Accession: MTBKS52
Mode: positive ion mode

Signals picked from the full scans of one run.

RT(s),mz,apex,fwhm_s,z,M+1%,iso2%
1051,336.295,1.7e1,12,-,-,-
1051,587.502,5.5e1,6,-,-,-
1051,688.643,5.4e1,6,-,-,-
1051,661.626,5.0e1,4,-,-,-
1051,559.477,4.2e1,13,-,-,-
1051,744.705,3.4e1,7,-,-,-
1051,749.698,2.7e1,6,-,-,-
1051,506.449,1.8e1,4,-,-,-
1052,628.556,5.8e1,7,-,-,-
1052,588.520,5.2e1,10,-,-,-
1052,551.517,4.5e1,4,-,-,-
1052,573.494,4.1e1,13,-,-,-
1052,705.512,3.5e1,8,-,-,-
1052,520.465,2.9e1,3,-,-,-
1052,371.272,2.2e1,3,-,-,-
1052,466.407,1.8e1,4,-,-,-
1052,479.423,1.8e1,9,-,-,-
1052,674.625,5.8e1,4,-,-,-
1052,554.538,5.7e1,4,-,-,-
1052,656.589,5.2e1,10,-,-,-
1052,522.495,4.2e1,5,-,-,-
1052,521.465,3.8e1,5,-,-,-
1052,511.475,3.6e1,4,-,-,-
1052,762.697,3.5e1,5,-,-,-
1052,532.468,3.1e1,5,-,-,-
1052,102.123,3.0e1,3,-,-,-
1052,733.705,2.0e1,5,-,-,-
1052,408.347,1.6e1,3,-,-,-
1052,619.440,1.6e1,3,-,-,-
1053,549.501,4.2e1,5,-,-,-
1053,547.485,3.7e1,5,-,-,-
1053,573.481,3.5e1,6,-,-,-
1053,429.314,2.6e1,5,-,-,-
1053,694.695,4.2e1,4,-,-,-
1053,696.609,4.2e1,4,-,-,-
1053,598.517,4.2e1,4,-,-,-
1054,673.610,5.1e1,6,-,-,-
1054,659.601,4.7e1,2,-,-,-
1054,719.649,4.0e1,5,-,-,-
1054,665.655,3.8e1,4,-,-,-
1054,584.598,3.5e1,6,-,-,-
1054,112.086,3.1e1,16,-,-,-
1054,558.462,3.0e1,4,-,-,-
1054,443.313,2.7e1,3,-,-,-
1054,556.447,2.2e1,5,-,-,-
1054,663.639,5.2e1,5,-,-,-
1054,700.613,5.2e1,10,-,-,-
1054,643.571,4.9e1,17,-,-,-
1054,691.645,3.6e1,5,-,-,-
1054,730.651,3.3e1,3,-,-,-
1054,557.450,2.8e1,3,-,-,-
1055,581.565,5.1e1,6,-,-,-
1055,102.127,4.9e1,7,-,-,-
1055,145.984,4.3e1,2,-,-,-
1055,685.414,3.9e1,6,-,-,-
1055,443.323,3.6e1,3,-,-,-
1055,385.287,3.2e1,11,-,-,-
1056,554.558,4.9e1,4,-,-,-
1056,709.492,3.2e1,5,-,-,-
1056,496.471,2.7e1,7,-,-,-
1056,713.642,1.9e1,5,-,-,-
1056,615.539,4.4e1,5,-,-,-
1056,655.593,4.4e1,5,-,-,-
1056,217.104,2.9e1,19,-,-,-
1056,667.564,2.8e1,5,-,-,-
1056,399.300,2.0e1,7,-,-,-
1056,124.087,1.3e1,10,-,-,-
1057,710.658,4.6e1,4,-,-,-
1057,141.138,4.6e1,5,-,-,-
1057,734.673,4.2e1,4,-,-,-
1057,445.303,3.1e1,4,-,-,-
1057,694.659,5.3e1,2,-,-,-
1057,129.987,3.3e1,13,-,-,-
1057,304.967,2.3e1,6,-,-,-
1057,517.428,2.3e1,4,-,-,-
1057,802.755,1.3e1,3,-,-,-
1058,659.598,5.4e1,5,-,-,-
1058,722.669,4.1e1,4,-,-,-
1058,430.912,3.8e1,3,-,-,-
1058,758.679,3.7e1,4,-,-,-
1058,528.529,2.6e1,9,-,-,-
1058,602.538,5.6e1,3,-,-,-
1058,556.568,3.2e1,3,-,-,-
1058,752.497,2.3e1,2,-,-,-
1058,102.086,2.0e1,4,-,-,-
1058,737.521,1.7e1,3,-,-,-
1058,424.365,1.6e1,4,-,-,-
1059,413.267,3.2e1,7,-,-,-
1059,443.314,3.0e1,2,-,-,-
1059,523.473,2.8e1,4,-,-,-
1059,750.755,2.0e1,4,-,-,-
1059,577.518,5.2e1,3,-,-,-
1059,708.489,5.1e1,11,-,-,-
1059,565.530,4.7e1,5,-,-,-
1059,628.559,4.7e1,8,-,-,-
1059,665.662,4.6e1,7,-,-,-
1059,587.504,4.4e1,3,-,-,-
1059,679.670,4.0e1,5,-,-,-
1059,158.964,3.9e1,10,-,-,-
1059,544.480,2.3e1,6,-,-,-
1059,498.392,1.8e1,7,-,-,-
1060,641.548,4.1e1,4,-,-,-
1060,711.641,3.8e1,7,-,-,-
1060,696.646,4.7e1,3,-,-,-
1060,611.497,2.7e1,4,-,-,-
1060,707.468,2.0e1,4,-,-,-
1061,704.657,5.3e1,5,1,55,-
1061,732.686,4.4e1,5,-,-,-
1061,496.466,3.1e1,8,-,-,-
1061,747.685,3.1e1,5,-,-,-
1061,513.404,2.4e1,4,-,-,-
1061,527.512,2.1e1,5,-,-,-
1061,484.474,1.8e1,6,-,-,-
1061,534.487,4.7e1,6,-,-,-
1061,265.959,4.6e1,4,-,-,-
1061,533.456,3.9e1,5,-,-,-
1061,693.648,3.8e1,7,-,-,-
1061,520.463,3.7e1,8,-,-,-
1061,694.470,3.6e1,6,-,-,-
1061,569.572,3.0e1,6,-,-,-
1061,824.706,1.1e1,2,-,-,-
1062,629.555,5.1e1,23,-,-,-
1062,586.511,4.9e1,4,-,-,-
1062,716.682,4.5e1,9,-,-,-
1062,641.572,3.9e1,5,-,-,-
1062,533.467,3.0e1,5,-,-,-
1062,718.669,5.5e1,4,-,-,-
1062,574.527,4.6e1,7,-,-,-
1062,339.339,1.7e1,5,-,-,-
1063,563.514,5.4e1,14,-,-,-
1063,575.512,5.3e1,7,-,-,-
1063,547.482,4.3e1,4,-,-,-
1063,517.421,3.1e1,3,-,-,-
1063,556.560,3.0e1,4,-,-,-
1063,719.691,2.9e1,3,-,-,-
1063,747.531,2.7e1,7,-,-,-
1063,601.525,5.2e1,6,-,-,-
1063,588.533,5.1e1,6,-,-,-
1063,511.479,2.8e1,9,-,-,-
1063,399.292,2.3e1,4,-,-,-
1063,583.478,1.7e1,3,-,-,-
1064,535.484,4.8e1,5,-,-,-
1064,536.498,4.7e1,5,-,-,-
1064,702.656,4.6e1,4,-,-,-
1064,491.428,2.1e1,4,-,-,-
1064,628.546,5.7e1,6,-,-,-
1064,700.636,5.2e1,4,-,-,-
1064,585.493,3.9e1,6,-,-,-
1064,679.665,3.8e1,5,-,-,-
1064,669.594,3.4e1,3,-,-,-
1065,553.529,5.3e1,4,-,-,-
1065,663.451,5.1e1,5,-,-,-
1065,689.622,4.8e1,6,-,-,-
1065,641.558,3.8e1,4,-,-,-
1065,506.456,3.5e1,11,-,-,-
1065,742.677,3.5e1,6,-,-,-
1065,443.320,2.6e1,5,-,-,-
1065,543.437,2.4e1,3,-,-,-
1065,504.432,1.9e1,7,-,-,-
1065,712.633,3.8e1,3,-,-,-
1065,711.622,3.7e1,7,-,-,-
1065,532.463,3.0e1,3,-,-,-
1065,778.685,1.4e1,3,-,-,-
1066,524.498,5.4e1,6,-,-,-
1066,719.545,4.4e1,5,-,-,-
1066,539.510,4.0e1,3,-,-,-
1066,598.514,3.7e1,3,-,-,-
1066,510.497,3.3e1,5,-,-,-
1066,570.578,3.1e1,4,-,-,-
1066,740.664,2.8e1,5,-,-,-
1066,335.276,2.3e1,5,-,-,-
1066,663.636,4.7e1,4,-,-,-
1066,522.480,4.6e1,3,-,-,-
1066,546.489,4.4e1,6,-,-,-
1066,537.490,4.3e1,10,-,-,-
1066,509.457,3.0e1,5,-,-,-
1066,495.450,2.2e1,6,-,-,-
1067,406.310,3.0e1,6,-,-,-
1067,661.467,2.0e1,3,-,-,-
1068,689.639,4.5e1,4,-,-,-
1068,484.828,2.7e1,3,-,-,-
1069,100.113,5.0e1,4,-,-,-
1070,140.956,5.6e1,5,-,-,-
1070,399.806,3.2e1,5,-,-,-
1071,403.797,2.2e1,6,-,-,-
1072,371.828,2.0e1,3,-,-,-
1072,546.634,2.0e1,5,-,-,-
1072,167.983,1.4e1,8,-,-,-
1073,396.730,4.1e1,3,-,-,-
1073,212.879,2.3e1,4,-,-,-
1073,124.952,2.2e1,3,-,-,-
1073,286.874,4.3e1,4,-,-,-
1073,174.956,3.9e1,5,-,-,-
1073,525.673,2.3e1,5,-,-,-
1074,217.860,2.3e1,6,-,-,-
1074,273.878,1.4e1,5,-,-,-
1074,178.990,1.3e1,4,-,-,-
1075,358.809,4.2e1,7,-,-,-
1075,184.957,2.7e1,3,-,-,-
1075,391.776,2.2e1,3,-,-,-
1075,403.803,1.5e1,4,-,-,-
1075,475.727,9.8e0,3,-,-,-
1075,421.779,2.2e1,2,-,-,-
1076,117.933,2.9e1,7,-,-,-
1076,508.700,1.4e1,4,-,-,-
1076,115.967,3.6e1,8,-,-,-
1076,410.773,1.5e1,5,-,-,-
1077,156.969,5.6e1,12,-,-,-
1077,124.958,1.5e1,4,-,-,-
1077,143.039,1.2e1,9,-,-,-
1077,495.827,7.1e0,3,-,-,-
1077,184.981,3.4e1,4,-,-,-
1077,165.984,2.4e1,3,-,-,-
1077,127.965,1.9e1,3,-,-,-
1077,129.950,1.7e1,3,-,-,-
1077,109.016,1.6e1,6,-,-,-
1077,103.956,8.0e0,3,-,-,-
1078,112.956,5.3e1,10,-,-,-
1078,201.001,3.1e1,8,-,-,-
1078,130.005,1.8e1,6,-,-,-
1078,148.471,1.3e1,6,-,-,-
1078,125.465,7.1e0,4,-,-,-
1078,187.958,2.5e1,5,-,-,-
1078,138.992,1.9e1,6,-,-,-
1078,153.000,1.7e1,5,-,-,-
1078,127.454,1.5e1,16,-,-,-
1078,109.516,6.1e0,4,-,-,-
1078,611.627,6.1e0,4,-,-,-
1079,185.977,1.3e1,4,-,-,-
1079,100.008,6.2e0,5,-,-,-
1079,146.974,2.3e1,8,-,-,-
1079,300.890,1.8e1,5,-,-,-
1079,480.715,1.7e1,4,-,-,-
1079,206.427,1.2e1,5,-,-,-
1080,363.782,5.1e1,4,-,-,-
1080,144.983,3.0e1,5,-,-,-
1080,257.889,1.0e1,7,-,-,-
1080,121.958,7.1e0,8,-,-,-
1080,110.517,3.5e1,13,-,-,-
1080,102.014,1.9e1,19,-,-,-
1080,208.941,1.0e1,5,-,-,-
1081,131.968,2.8e1,12,-,-,-
1081,256.886,2.3e1,7,-,-,-
1081,148.467,1.4e1,6,-,-,-
1081,410.780,1.2e1,3,-,-,-
1081,169.976,5.8e1,4,-,-,-
1081,247.940,1.2e1,4,-,-,-
1081,174.952,1.2e1,4,-,-,-
1081,359.796,7.1e0,5,-,-,-
1081,112.512,6.2e0,4,-,-,-
1082,263.864,3.7e1,7,-,-,-
1082,318.793,2.5e1,6,-,-,-
1082,102.010,1.7e1,8,-,-,-
1082,463.705,1.2e1,4,-,-,-
1082,595.631,8.1e0,10,-,-,-
1083,276.895,3.0e1,8,-,-,-
1083,124.955,1.0e1,3,-,-,-
1083,482.705,8.1e0,4,-,-,-
1083,274.907,8.1e0,4,-,-,-
1083,714.563,7.9e0,7,-,-,-
1083,525.704,1.8e1,4,-,-,-
1083,421.790,1.1e1,4,-,-,-
1083,187.963,8.1e0,3,-,-,-
1083,133.928,7.1e0,5,-,-,-
1084,100.507,2.3e1,11,-,-,-
1084,131.927,1.5e1,7,-,-,-
1084,259.884,4.6e1,10,-,-,-
1084,288.882,2.1e1,5,-,-,-
1084,420.768,1.5e1,5,-,-,-
1085,117.939,2.9e1,7,-,-,-
1085,526.712,1.2e1,2,-,-,-
1085,453.776,4.5e1,5,-,-,-
1086,464.711,7.1e0,4,-,-,-
1086,365.781,9.6e0,6,-,-,-
1086,160.964,9.3e0,3,-,-,-
1086,536.713,7.1e0,5,-,-,-
1086,113.013,6.1e0,3,-,-,-
1087,155.975,1.3e1,5,-,-,-
1087,225.882,6.9e0,6,-,-,-
1087,186.418,7.1e0,5,-,-,-
1088,130.007,1.2e1,5,-,-,-
1088,259.884,4.3e1,11,-,-,-
1088,276.888,3.0e1,9,-,-,-
1088,318.782,2.7e1,5,-,-,-
1089,180.984,1.1e1,4,-,-,-
1089,364.790,1.0e1,4,-,-,-
1089,147.968,2.7e1,5,-,-,-
1089,180.988,9.1e0,5,-,-,-
1090,184.989,1.9e1,8,-,-,-
1090,115.965,4.7e1,13,-,-,-
1090,318.789,2.9e1,10,-,-,-
1090,597.628,9.1e0,5,-,-,-
1091,247.859,2.7e1,10,-,-,-
1091,242.879,1.2e1,5,-,-,-
1091,137.966,1.1e1,7,-,-,-
1092,336.854,7.1e0,4,-,-,-
1092,193.922,1.8e1,9,-,-,-
1092,245.852,7.1e0,3,-,-,-
1093,112.954,3.2e1,5,-,-,-
1093,131.965,2.0e1,5,-,-,-
1094,259.888,3.0e1,5,-,-,-
1094,453.779,2.4e1,4,-,-,-
1094,112.016,1.6e1,6,-,-,-
1094,363.786,4.8e1,10,-,-,-
1094,139.023,6.6e0,4,-,-,-
1095,264.859,1.1e1,5,-,-,-
1095,108.960,1.4e1,4,-,-,-
1096,145.925,3.2e1,5,-,-,-
1096,140.995,1.3e1,6,-,-,-
1096,242.888,8.3e0,3,-,-,-
1096,110.516,9.1e0,4,-,-,-
1097,185.916,9.1e0,6,-,-,-
1097,103.953,7.1e0,5,-,-,-
1098,112.958,3.0e1,4,-,-,-
1098,414.739,9.7e0,5,-,-,-
1098,310.838,7.1e0,4,-,-,-
1098,130.001,7.1e0,5,-,-,-
1099,143.960,4.6e1,13,-,-,-
1099,159.967,3.9e1,7,-,-,-
1100,126.964,1.3e1,3,-,-,-
1100,242.886,1.2e1,4,-,-,-
1100,107.954,9.6e0,2,-,-,-
1101,100.935,1.3e1,4,-,-,-
1101,225.887,6.7e0,5,-,-,-
1102,117.933,2.8e1,8,-,-,-
1102,156.964,1.6e1,6,-,-,-
1102,453.775,1.9e1,6,-,-,-
1102,112.952,1.8e1,4,-,-,-
1102,111.019,1.8e1,7,-,-,-
1102,102.013,9.1e0,7,-,-,-
1102,108.958,7.9e0,8,-,-,-
1104,186.953,5.6e1,12,-,-,-
1104,115.967,2.7e1,5,-,-,-
1104,135.945,2.3e1,6,-,-,-
1104,144.982,1.2e1,4,-,-,-
1104,414.737,1.3e1,7,-,-,-
1104,149.951,9.1e0,5,-,-,-
1105,100.929,1.8e1,9,-,-,-
1105,129.949,7.9e0,5,-,-,-
1105,131.931,1.0e1,3,-,-,-
1106,275.891,9.1e0,5,-,-,-
1107,145.926,4.2e1,9,-,-,-
1107,126.967,1.2e1,3,-,-,-
1107,156.957,9.1e0,4,-,-,-
1109,145.931,3.7e1,4,-,-,-
1110,276.887,1.3e1,4,-,-,-
1110,180.978,6.1e0,5,-,-,-
1110,144.957,1.0e1,3,-,-,-
1110,100.509,9.0e0,3,-,-,-
1111,130.009,9.1e0,3,-,-,-
1111,241.877,1.7e1,6,-,-,-
1112,160.971,6.2e0,3,-,-,-
1113,143.958,4.5e1,16,-,-,-
1113,117.933,3.6e1,6,-,-,-
1114,263.865,2.4e1,5,-,-,-
1114,116.946,6.1e0,8,-,-,-
1114,145.933,4.7e1,3,-,-,-
1114,408.779,3.0e1,19,-,-,-
1114,182.986,2.3e1,4,-,-,-
1115,146.934,2.4e1,6,-,-,-
1115,218.862,7.1e0,5,-,-,-
1115,130.962,5.4e1,4,-,-,-
1115,114.964,2.4e1,2,-,-,-
1115,111.973,1.8e1,2,-,-,-
1115,235.872,1.2e1,3,-,-,-
1117,142.960,4.3e1,5,-,-,-
1117,241.882,1.4e1,6,-,-,-
1117,102.090,7.1e0,12,-,-,-
1117,107.951,2.0e1,7,-,-,-
1118,159.965,3.2e1,13,-,-,-
1118,102.009,1.0e1,4,-,-,-
1118,101.959,9.7e0,4,-,-,-
1118,186.956,3.8e1,22,-,-,-
1119,101.964,1.0e1,4,-,-,-
1120,186.952,3.5e1,4,-,-,-
1120,512.825,7.1e0,2,-,-,-
1121,100.931,2.5e1,31,-,-,-
1121,156.964,9.1e0,7,-,-,-
1121,159.970,2.0e1,5,-,-,-
1121,184.986,1.3e1,4,-,-,-
1122,258.880,3.6e1,3,-,-,-
1122,145.930,5.4e1,4,-,-,-
1122,128.949,4.7e1,34,-,-,-
1122,143.960,4.3e1,21,-,-,-
1122,146.938,3.3e1,6,-,-,-
1123,157.997,1.8e1,4,-,-,-
1123,363.782,1.2e1,8,-,-,-
1124,155.001,8.9e0,3,-,-,-
1124,136.948,7.0e0,3,-,-,-
1124,142.962,3.1e1,3,-,-,-
1125,276.895,8.1e0,4,-,-,-
1126,135.944,3.5e1,15,-,-,-
1126,241.879,1.1e1,5,-,-,-
1127,139.960,3.3e1,5,-,-,-
1128,146.938,3.6e1,11,-,-,-
1128,186.952,3.0e1,6,-,-,-
1128,246.857,2.5e1,4,-,-,-
1128,107.950,1.8e1,7,-,-,-
1131,100.935,1.8e1,5,-,-,-
1131,139.025,7.1e0,5,-,-,-
